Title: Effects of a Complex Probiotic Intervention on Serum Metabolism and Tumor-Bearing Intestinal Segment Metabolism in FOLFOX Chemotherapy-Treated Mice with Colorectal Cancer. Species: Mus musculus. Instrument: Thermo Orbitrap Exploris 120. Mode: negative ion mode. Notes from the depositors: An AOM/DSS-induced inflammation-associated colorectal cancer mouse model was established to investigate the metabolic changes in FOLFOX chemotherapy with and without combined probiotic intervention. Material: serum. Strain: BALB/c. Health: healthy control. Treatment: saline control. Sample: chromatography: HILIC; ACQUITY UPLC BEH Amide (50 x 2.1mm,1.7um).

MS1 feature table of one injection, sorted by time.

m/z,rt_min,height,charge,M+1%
449.362,0.64,1.6e6,-,-
784.618,0.64,1.6e6,1,36
142.060,0.64,1.5e6,-,-
161.998,0.64,1.4e6,-,-
80.951,0.64,1.4e6,-,-
501.298,0.64,1.4e6,-,-
714.541,0.64,1.3e6,-,-
712.524,0.64,1.2e6,-,-
228.159,0.64,1.2e6,-,-
904.588,0.64,1.1e6,1,56
770.566,0.64,1.1e6,-,-
876.555,0.64,1.0e6,-,-
145.050,0.64,9.6e5,-,-
239.128,0.64,8.9e5,-,-
672.495,0.64,8.6e5,-,-
82.504,0.64,8.1e5,-,-
902.568,0.64,7.9e5,1,62
696.493,0.64,7.9e5,-,-
684.494,0.64,7.8e5,-,-
491.372,0.64,7.7e5,-,-
517.388,0.64,7.6e5,-,-
80.727,0.64,7.5e5,-,-
166.050,0.64,7.4e5,-,-
551.465,0.64,7.1e5,-,-
77.612,0.64,6.9e5,-,-
81.062,0.64,6.5e5,-,-
710.509,0.64,6.4e5,-,-
214.144,0.64,6.3e5,-,-
77.836,0.64,6.2e5,-,-
547.434,0.64,6.2e5,-,-
86.024,0.64,5.7e5,-,-
224.128,0.64,3.8e5,-,-
932.614,0.64,3.8e5,-,-
545.418,0.64,3.7e5,-,-
98.024,0.64,2.8e5,-,-
945.628,0.65,2.0e6,1,56
331.190,0.65,2.0e6,-,-
335.221,0.65,1.5e6,-,-
327.231,0.65,1.4e6,1,23
519.403,0.65,1.3e6,-,-
878.574,0.65,1.3e6,-,-
107.050,0.65,1.3e6,-,-
521.419,0.65,1.3e6,1,46
266.138,0.65,1.2e6,-,-
147.011,0.65,1.1e6,-,-
75.008,0.65,1.0e6,-,-
507.221,0.65,1.0e6,-,-
457.330,0.65,9.5e5,-,-
147.044,0.65,9.4e5,-,-
253.216,0.65,9.2e5,-,-
252.159,0.65,8.8e5,-,-
227.200,0.65,7.9e5,-,-
119.016,0.65,7.7e5,-,-
920.580,0.65,7.7e5,-,-
351.216,0.65,7.6e5,-,-
973.655,0.65,7.4e5,-,-
471.346,0.65,7.1e5,-,-
549.450,0.65,7.1e5,-,-
389.268,0.65,6.3e5,-,-
88.064,0.65,5.9e5,-,-
880.587,0.65,5.8e5,-,-
860.561,0.65,5.6e5,1,72
435.346,0.65,5.6e5,-,-
140.986,0.65,5.5e5,-,-
474.365,0.65,5.4e5,-,-
277.216,0.65,5.1e5,-,-
241.071,0.65,5.1e5,-,-
199.133,0.65,5.1e5,-,-
90.950,0.65,4.9e5,-,-
921.618,0.65,4.5e5,-,-
103.039,0.65,4.2e5,-,-
297.206,0.65,4.1e5,-,-
183.102,0.65,4.0e5,-,-
248.128,0.65,3.7e5,-,-
250.093,0.65,3.7e5,-,-
443.315,0.65,3.7e5,-,-
157.123,0.65,3.6e5,-,-
254.175,0.65,3.3e5,-,-
130.087,0.65,3.0e5,-,-
146.045,0.65,3.0e5,-,-
88.175,0.65,2.6e5,-,-
201.148,0.66,2.0e6,-,-
283.190,0.66,1.5e6,1,20
349.237,0.66,1.3e6,-,-
226.144,0.66,1.2e6,-,-
349.149,0.66,1.2e6,-,-
319.226,0.66,1.1e6,-,-
101.060,0.66,9.0e5,-,-
353.232,0.66,7.4e5,-,-
407.278,0.66,6.7e5,-,-
635.378,0.66,6.7e5,-,-
433.330,0.66,6.2e5,-,-
175.024,0.66,6.2e5,-,-
287.006,0.66,5.5e5,-,-
795.544,0.66,5.5e5,-,-
512.266,0.66,5.1e5,-,-
523.434,0.66,5.0e5,-,-
311.167,0.66,4.6e5,-,-
465.302,0.66,4.5e5,-,-
325.183,0.66,4.3e5,-,-
855.499,0.66,4.2e5,-,-
269.174,0.66,4.2e5,-,-
449.237,0.66,3.8e5,-,-
105.019,0.66,3.8e5,-,-
496.271,0.66,3.7e5,-,-
250.143,0.66,3.6e5,-,-
249.024,0.66,3.4e5,-,-
365.268,0.66,3.4e5,-,-
449.325,0.66,3.2e5,-,-
327.216,0.66,2.8e5,-,-
509.237,0.67,1.8e6,1,32
511.253,0.67,1.6e6,-,-
555.270,0.67,1.4e6,1,30
299.076,0.67,1.3e6,-,-
119.034,0.67,1.2e6,-,-
157.086,0.67,1.2e6,-,-
245.117,0.67,1.1e6,-,-
994.619,0.67,1.0e6,1,63
357.081,0.67,8.2e5,-,-
214.057,0.67,7.7e5,-,-
513.268,0.67,7.2e5,-,-
223.045,0.67,7.0e5,-,-
461.326,0.67,6.3e5,-,-
132.074,0.67,6.0e5,-,-
195.050,0.67,5.6e5,-,-
493.387,0.67,5.6e5,-,-
427.195,0.67,4.8e5,-,-
461.237,0.67,4.5e5,-,-
153.018,0.67,4.4e5,-,-
888.592,0.67,4.4e5,-,-
377.232,0.67,4.1e5,-,-
83.013,0.67,4.0e5,-,-
249.148,0.67,3.9e5,-,-
268.154,0.67,3.5e5,-,-
162.055,0.67,3.3e5,-,-
984.623,0.68,1.1e6,-,-
263.043,0.68,1.1e6,-,-
119.975,0.68,1.1e6,-,-
914.549,0.68,1.0e6,1,57
228.027,0.68,9.4e5,-,-
103.003,0.68,9.3e5,-,-
962.629,0.68,9.3e5,1,64
481.278,0.68,6.4e5,-,-
159.029,0.68,5.9e5,-,-
986.632,0.68,5.7e5,-,-
250.110,0.68,5.6e5,-,-
665.388,0.68,4.8e5,-,-
335.133,0.68,4.4e5,-,-
337.149,0.68,4.3e5,-,-
236.077,0.68,3.8e5,-,-
448.217,0.68,3.6e5,-,-
505.278,0.68,3.4e5,-,-
186.055,0.69,1.4e6,-,-
531.271,0.69,1.3e6,1,29
270.170,0.69,1.1e6,-,-
290.062,0.69,7.3e5,-,-
926.608,0.69,6.6e5,1,52
403.159,0.69,4.6e5,-,-
483.306,0.69,3.4e5,-,-
487.341,0.69,2.9e5,-,-
335.151,0.69,2.9e5,-,-
297.242,0.69,2.8e5,-,-
427.284,0.69,2.4e5,-,-
187.133,0.70,1.5e6,-,-
247.133,0.70,9.6e5,-,-
185.017,0.70,8.7e5,-,-
425.180,0.70,6.3e5,-,-
871.687,0.70,6.2e5,1,51
435.221,0.70,4.8e5,-,-
568.311,0.70,4.6e5,-,-
229.143,0.70,4.2e5,-,-
857.514,0.70,4.1e5,-,-
232.924,0.70,3.6e5,-,-
250.967,0.70,3.5e5,-,-
415.178,0.70,3.3e5,-,-
511.303,0.70,3.3e5,-,-
337.236,0.70,3.3e5,-,-
76.970,0.70,3.2e5,-,-
869.671,0.70,2.7e5,-,-
199.169,0.70,2.1e5,-,-
255.159,0.72,1.6e6,1,17
901.540,0.72,6.5e5,1,49
151.060,0.72,5.3e5,-,-
297.065,0.72,3.5e5,-,-
367.284,0.72,3.3e5,-,-
277.073,0.72,3.1e5,-,-
267.071,0.72,3.0e5,-,-
860.601,0.72,2.9e5,-,-
535.302,0.72,2.7e5,-,-
765.456,0.72,2.7e5,-,-
191.001,0.72,2.5e5,-,-
453.174,0.72,2.3e5,-,-
796.583,0.72,2.3e5,-,-
791.537,0.72,2.2e5,-,-
960.613,0.72,2.0e5,-,-
114.936,0.72,1.8e5,-,-
91.055,0.73,6.8e5,-,-
172.957,0.73,6.3e5,-,-
313.091,0.73,6.3e5,-,-
399.252,0.73,4.5e5,-,-
135.044,0.73,4.3e5,-,-
886.547,0.73,3.6e5,-,-
339.198,0.73,2.3e5,-,-
309.117,0.73,2.3e5,-,-
180.033,0.74,9.3e5,-,-
172.035,0.74,5.4e5,-,-
97.004,0.74,4.5e5,-,-
315.082,0.74,4.1e5,-,-
321.136,0.74,3.7e5,-,-
753.454,0.74,3.0e5,-,-
215.041,0.74,2.5e5,-,-
139.025,0.74,1.8e5,-,-
1000.632,0.74,1.6e5,-,-
852.536,0.74,1.4e5,-,-
183.015,0.75,5.7e5,-,-
843.548,0.75,2.4e5,-,-
103.956,0.75,1.6e5,-,-
975.606,0.75,1.6e5,-,-
862.615,0.75,1.3e5,-,-
156.045,0.75,1.2e5,-,-
751.439,0.76,6.5e5,1,45
537.287,0.76,4.9e5,1,32
849.596,0.76,4.4e5,-,-
355.284,0.76,3.7e5,-,-
778.532,0.76,3.6e5,-,-
926.564,0.76,3.1e5,-,-
281.138,0.76,2.9e5,-,-
93.841,0.76,2.2e5,-,-
792.531,0.76,2.1e5,-,-
389.180,0.76,1.9e5,-,-
783.515,0.76,1.9e5,-,-
858.579,0.76,1.9e5,-,-
319.120,0.76,1.6e5,-,-
96.956,0.76,1.1e5,-,-
240.035,0.77,1.2e6,-,-
211.133,0.77,6.8e5,-,-
765.526,0.77,2.6e5,-,-
253.055,0.77,1.6e5,-,-
161.081,0.77,1.2e5,-,-
789.573,0.77,1.2e5,-,-
223.027,0.77,1.1e5,-,-
868.563,0.78,6.7e5,1,53
870.578,0.78,6.7e5,1,72
896.597,0.78,5.7e5,1,56
483.271,0.78,5.5e5,1,46
184.985,0.78,4.5e5,-,-
235.045,0.78,2.7e5,-,-
823.574,0.78,1.9e5,-,-
890.605,0.78,1.6e5,-,-
983.600,0.78,1.3e5,-,-
395.169,0.78,1.3e5,-,-
833.513,0.78,1.2e5,-,-
218.045,0.79,1.6e6,1,13
315.216,0.79,5.6e5,-,-
246.980,0.79,1.8e5,-,-
886.612,0.79,1.8e5,-,-
777.455,0.79,1.6e5,-,-
894.576,0.79,1.4e5,-,-
175.940,0.79,1.3e5,-,-
231.076,0.79,1.1e5,-,-
229.043,0.79,1.0e5,-,-
287.015,0.80,8.2e5,-,-
954.559,0.80,2.7e5,1,61
363.072,0.80,2.2e5,-,-
957.578,0.80,1.7e5,-,-
137.035,0.80,1.7e5,-,-
833.568,0.80,1.2e5,-,-
393.262,0.80,1.0e5,-,-
972.548,0.80,1.0e5,-,-
255.046,0.82,1.3e6,1,7
266.058,0.82,1.2e6,-,-
862.575,0.82,3.6e5,1,56
127.001,0.82,3.6e5,-,-
445.294,0.82,3.3e5,-,-
982.595,0.82,2.4e5,-,-
162.939,0.82,1.8e5,-,-
956.573,0.82,1.7e5,-,-
591.351,0.82,1.6e5,-,-
354.235,0.82,1.3e5,-,-
821.606,0.82,1.2e5,-,-
389.289,0.82,1.2e5,-,-
170.014,0.82,1.2e5,-,-
146.965,0.83,1.2e6,-,-
239.091,0.83,5.0e5,-,-
834.581,0.83,4.6e5,1,52
443.315,0.83,3.3e5,-,-
363.251,0.83,2.3e5,-,-
417.138,0.83,2.0e5,-,-
432.222,0.83,1.7e5,-,-
791.471,0.83,1.4e5,-,-
920.597,0.83,1.3e5,-,-
165.018,0.83,1.3e5,-,-
154.036,0.83,1.1e5,-,-
449.325,0.83,1.0e5,-,-
137.024,0.83,9.6e4,-,-
339.252,0.84,1.6e6,-,-
369.227,0.84,1.3e6,1,20
335.221,0.84,8.6e5,-,-
112.015,0.84,8.0e5,-,-
359.188,0.84,7.9e5,-,-
87.045,0.84,6.0e5,-,-
375.181,0.84,3.9e5,-,-
187.046,0.84,3.5e5,-,-
155.020,0.84,2.6e5,-,-
135.066,0.84,2.6e5,-,-
157.050,0.84,2.4e5,-,-
489.356,0.84,2.4e5,-,-
518.391,0.84,2.3e5,-,-
361.235,0.84,1.6e5,-,-
897.666,0.84,1.5e5,-,-
432.975,0.84,1.4e5,-,-
473.200,0.84,1.3e5,-,-
344.959,0.84,1.3e5,-,-
313.200,0.84,1.3e5,-,-
837.558,0.84,1.2e5,-,-
445.205,0.84,1.1e5,-,-
218.987,0.84,1.1e5,-,-
507.367,0.84,1.1e5,-,-
203.946,0.84,1.1e5,-,-
89.013,0.85,1.1e6,-,-
174.055,0.85,8.4e5,-,-
200.128,0.85,6.6e5,-,-
367.211,0.85,3.1e5,-,-
307.003,0.85,3.1e5,-,-
899.680,0.85,3.1e5,1,54
130.065,0.85,2.8e5,-,-
195.086,0.85,2.6e5,-,-
892.563,0.85,2.5e5,1,55
187.959,0.85,2.5e5,-,-
319.957,0.85,2.2e5,-,-
595.492,0.85,2.1e5,-,-
250.056,0.85,1.8e5,-,-
285.009,0.85,1.7e5,-,-
327.180,0.85,1.7e5,-,-
328.042,0.85,1.5e5,-,-
170.996,0.85,1.5e5,-,-
322.977,0.85,1.5e5,-,-
876.622,0.85,1.2e5,-,-
149.944,0.85,1.2e5,-,-
243.159,0.85,1.1e5,-,-
417.001,0.85,8.6e4,-,-
279.082,0.85,8.0e4,-,-
169.011,0.86,1.7e6,-,-
212.980,0.86,1.6e6,1,8
171.985,0.86,7.8e5,-,-
325.237,0.86,7.5e5,-,-
244.997,0.86,5.4e5,-,-
272.991,0.86,4.3e5,-,-
300.986,0.86,4.1e5,-,-
329.232,0.86,3.9e5,-,-
227.091,0.86,3.8e5,-,-
257.014,0.86,2.4e5,-,-
970.535,0.86,1.8e5,-,-
389.268,0.86,1.5e5,-,-
451.341,0.86,1.5e5,-,-
417.299,0.86,1.3e5,-,-
295.065,0.86,1.1e5,-,-
257.174,0.87,1.6e6,-,-
327.252,0.87,5.0e5,-,-
345.092,0.87,1.7e5,-,-
291.962,0.87,1.5e5,-,-
114.935,0.87,1.5e5,-,-
787.537,0.87,1.1e5,-,-
365.088,0.87,1.1e5,-,-
259.190,0.88,6.2e5,-,-
301.091,0.88,5.0e5,-,-
361.112,0.88,4.9e5,-,-
389.107,0.88,4.5e5,-,-
287.185,0.88,3.0e5,-,-
257.076,0.88,2.3e5,-,-
229.019,0.88,2.0e5,-,-
130.022,0.88,1.9e5,-,-
344.984,0.88,1.2e5,-,-
99.008,0.89,1.1e6,-,-
173.117,0.89,7.4e5,-,-
417.024,0.89,3.1e5,-,-
433.001,0.89,2.9e5,-,-
190.050,0.89,2.0e5,-,-
366.985,0.89,1.5e5,-,-
82.954,0.89,1.1e5,-,-
496.245,0.89,1.1e5,-,-
1039.566,0.89,9.9e4,-,-
454.039,0.89,9.0e4,-,-
569.330,0.90,7.0e5,1,38
172.040,0.90,3.1e5,-,-
930.590,0.90,2.5e5,-,-
206.012,0.90,2.1e5,-,-
411.009,0.90,2.0e5,-,-
611.304,0.90,1.8e5,-,-
438.064,0.90,1.6e5,-,-
972.598,0.90,1.5e5,-,-
392.005,0.90,1.4e5,-,-
487.269,0.90,1.4e5,-,-
1003.592,0.90,1.3e5,-,-
587.005,0.90,1.2e5,-,-
248.972,0.90,8.8e4,-,-
391.283,0.91,2.0e6,1,27
323.002,0.91,8.6e5,-,-
543.022,0.91,6.8e5,1,18
479.299,0.91,6.1e5,-,-
